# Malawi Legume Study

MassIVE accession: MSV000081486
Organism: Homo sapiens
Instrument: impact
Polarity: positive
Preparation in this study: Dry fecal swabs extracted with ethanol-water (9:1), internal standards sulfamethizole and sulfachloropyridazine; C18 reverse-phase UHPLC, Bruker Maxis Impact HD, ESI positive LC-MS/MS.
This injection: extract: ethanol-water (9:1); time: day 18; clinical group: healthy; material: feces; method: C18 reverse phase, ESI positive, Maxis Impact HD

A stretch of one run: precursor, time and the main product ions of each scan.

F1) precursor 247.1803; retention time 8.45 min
124.0898   1.00
247.1763   0.23
189.1190   0.12
166.1190   0.10
206.1423   0.10
165.1181   0.09
88.0843   0.07
125.1018   0.07
220.1006   0.05
205.0329   0.05
107.0628   0.04
184.8931   0.04
148.0837   0.03
163.1080   0.03

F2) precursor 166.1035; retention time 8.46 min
124.0906   1.00
166.1008   0.98
148.0925   0.18
125.0746   0.09
125.0924   0.08
123.1008   0.05
81.9274   0.04
164.1172   0.04
80.9489   0.03
126.0822   0.03

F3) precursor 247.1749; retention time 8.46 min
124.0902   1.00
247.1721   0.24
189.1179   0.19
125.0892   0.14
165.1194   0.13
136.0928   0.09
206.1728   0.08
136.1158   0.07
231.1575   0.07
179.1226   0.07
137.0726   0.07
104.0061   0.06
134.1037   0.06
178.1416   0.06

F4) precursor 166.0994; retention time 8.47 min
166.1026   1.00
124.0895   0.76
125.0844   0.09
148.0942   0.04
125.9075   0.04
108.0527   0.03
107.0631   0.03
123.0945   0.03
149.0836   0.03
83.0608   0.03
84.0462   0.03
143.9651   0.03
124.0524   0.02

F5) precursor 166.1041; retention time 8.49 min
166.1009   1.00
124.0899   0.63
125.0864   0.11
107.0617   0.05
84.0665   0.04
109.0797   0.03
149.0844   0.03
85.0769   0.03
122.0748   0.03
148.0932   0.03
82.0282   0.03
83.0612   0.02
141.0318   0.02

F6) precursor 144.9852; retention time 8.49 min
121.9675   1.00
144.9852   0.39
131.9635   0.19
85.0414   0.16
123.9661   0.06
104.0454   0.05
102.0761   0.04

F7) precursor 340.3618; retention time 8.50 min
340.3613   1.00
338.1132   0.14
203.2489   0.05
80.9489   0.04
88.0760   0.04
139.0713   0.03
338.1566   0.03
280.1784   0.03
338.2104   0.03
203.0786   0.03
244.8536   0.03
298.3655   0.03
164.9312   0.02
278.1524   0.02

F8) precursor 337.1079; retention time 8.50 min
337.1083   1.00
88.0820   0.04
89.0616   0.03
278.1746   0.03
101.0603   0.03
151.0771   0.03
164.1475   0.03
226.2233   0.03
229.1317   0.03
218.8873   0.02
191.1300   0.02
280.1411   0.02
198.0705   0.02
209.0836   0.02

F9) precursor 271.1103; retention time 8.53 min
230.1418   1.00
187.0266   0.21
87.9766   0.21
151.0542   0.18
181.0853   0.18
212.1037   0.17
143.0796   0.17
90.9804   0.16
133.0736   0.16
254.2543   0.16
140.9734   0.14
158.1428   0.14
177.1278   0.13
148.0818   0.13

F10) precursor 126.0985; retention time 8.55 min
84.0428   1.00
102.9586   0.71
124.0856   0.56

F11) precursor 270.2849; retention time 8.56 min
230.1418   1.00
241.1684   0.22
163.1046   0.18
139.1110   0.17
241.1067   0.16
212.1516   0.15
135.0060   0.15
148.0914   0.15
109.0766   0.14
211.0389   0.14
203.0737   0.13
149.0755   0.13
231.1221   0.12
254.1364   0.12

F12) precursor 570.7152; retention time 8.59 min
570.7208   1.00
568.5695   0.59
117.0903   0.30
233.1814   0.28
233.0251   0.25
184.8885   0.23
300.2947   0.22
118.0931   0.21
175.1355   0.20
568.4002   0.20
248.1555   0.19
87.0481   0.18
95.0893   0.18
121.0691   0.18

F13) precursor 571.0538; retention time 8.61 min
571.0546   1.00
117.0889   0.18
568.5663   0.15
184.8918   0.11
81.0319   0.11
233.1748   0.10
555.7797   0.10
273.1840   0.09
305.8756   0.09
234.0209   0.09
569.3092   0.09
109.0683   0.08
87.0451   0.08
229.1485   0.08

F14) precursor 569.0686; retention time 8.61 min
117.0890   1.00
346.7917   0.80
447.2860   0.70
567.3312   0.69
146.9705   0.67
202.1070   0.63
186.1270   0.61
380.2371   0.56
553.4173   0.56
507.5729   0.54
223.0350   0.52
226.8801   0.52
226.9524   0.52
273.1963   0.50

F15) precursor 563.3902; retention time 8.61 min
561.3256   1.00
244.1690   0.19
117.0947   0.17
560.3983   0.14
561.3958   0.13
466.3134   0.13
204.1331   0.11
561.2588   0.11
226.9477   0.10
162.9157   0.10
426.7845   0.10
447.3033   0.10
560.5269   0.10
158.9650   0.10

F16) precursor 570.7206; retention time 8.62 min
570.7225   1.00
117.0907   0.15
186.1238   0.11
81.0301   0.09
568.5719   0.08
215.1450   0.08
175.1336   0.07
487.3262   0.07
353.8058   0.07
170.0363   0.05
87.0432   0.05
291.2188   0.05
197.0876   0.05
162.9110   0.05

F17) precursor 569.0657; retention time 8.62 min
215.1483   1.00
117.0884   0.60
310.3136   0.48
81.0299   0.45
352.7983   0.42
184.8910   0.35
186.1292   0.35
564.5647   0.35
273.1896   0.29
402.7324   0.29
369.1016   0.28
99.0825   0.26
259.8489   0.26
404.9204   0.26

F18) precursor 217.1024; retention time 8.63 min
217.1064   1.00
80.9477   0.28
90.9754   0.12
159.0911   0.05
200.0787   0.04

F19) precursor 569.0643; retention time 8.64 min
81.0312   1.00
117.0911   0.87
273.1916   0.72
215.1449   0.53
362.9366   0.51
300.2957   0.42
567.3568   0.41
158.9621   0.40
184.8862   0.40
284.8161   0.37
233.1798   0.32
175.1321   0.29
294.9464   0.26
302.2086   0.26

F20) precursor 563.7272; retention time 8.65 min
561.3400   1.00
226.9482   0.33
117.0914   0.27
438.2883   0.20
560.3855   0.17
305.9447   0.16
175.1329   0.14
244.1670   0.14
310.3180   0.14
186.1267   0.13
299.3145   0.13
273.1907   0.12
561.4050   0.11
251.0629   0.10

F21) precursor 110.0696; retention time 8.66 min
110.0707   1.00
97.0107   0.22
88.0036   0.14
106.0149   0.12
87.0028   0.08

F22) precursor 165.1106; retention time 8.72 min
124.0864   1.00
165.1140   0.46
148.0902   0.12
125.0722   0.11
84.0422   0.10
147.0969   0.07
125.0921   0.07
107.0599   0.07
137.1000   0.05
123.0904   0.04
107.0206   0.03
83.0591   0.03
125.0549   0.03

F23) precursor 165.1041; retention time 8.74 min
124.0877   1.00
125.0715   0.14
148.0884   0.14
107.0586   0.08
146.9131   0.05
84.0460   0.04
123.0936   0.04
107.0861   0.03

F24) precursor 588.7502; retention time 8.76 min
343.1606   1.00
117.0901   0.93
273.1906   0.91
215.1464   0.76
252.8754   0.74
216.9236   0.71
186.1256   0.66
244.1849   0.66
426.9078   0.60
513.8981   0.60
584.8335   0.60
233.1835   0.57
175.1320   0.55
586.8341   0.55

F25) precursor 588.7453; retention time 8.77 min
215.1517   1.00
252.8732   0.75
186.1247   0.61
371.2313   0.56
409.2688   0.55
226.9444   0.53
253.9550   0.52
284.8110   0.51
117.0928   0.49
216.9219   0.48
352.8076   0.44
175.1469   0.41
233.1782   0.40
302.7090   0.40

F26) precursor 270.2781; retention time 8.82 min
270.2816   1.00
230.1402   0.21
147.0912   0.06
124.0888   0.05
104.0054   0.05
254.2226   0.05
86.1081   0.04
233.0792   0.04
187.1035   0.04
214.1228   0.04
190.1163   0.03
231.1465   0.03

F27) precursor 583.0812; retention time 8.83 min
233.1750   1.00
81.0315   0.90
215.1459   0.88
175.1372   0.70
184.8903   0.68
186.1251   0.63
581.3283   0.50
117.0925   0.44
267.1778   0.41
243.9466   0.36
494.8868   0.30
545.3690   0.29
559.3589   0.29
234.1785   0.29

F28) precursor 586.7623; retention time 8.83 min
117.0914   1.00
81.0300   0.48
302.2108   0.39
244.1719   0.33
175.1328   0.30
583.4083   0.23
184.8882   0.20
186.1283   0.19
80.9487   0.18
313.2072   0.15
447.2920   0.15
234.1769   0.15
216.9270   0.13
387.2368   0.13

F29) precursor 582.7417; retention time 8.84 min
117.0912   1.00
399.9329   0.73
186.1245   0.58
81.0307   0.51
175.1352   0.51
248.1605   0.51
200.1172   0.42
215.1455   0.41
187.1299   0.39
233.1340   0.36
331.2333   0.36
185.1240   0.35
201.1277   0.35
487.3363   0.35

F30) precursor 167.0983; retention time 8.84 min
124.0869   1.00
167.0968   0.18
125.0805   0.09
152.0114   0.06
84.0473   0.06
84.1192   0.04
83.0565   0.04
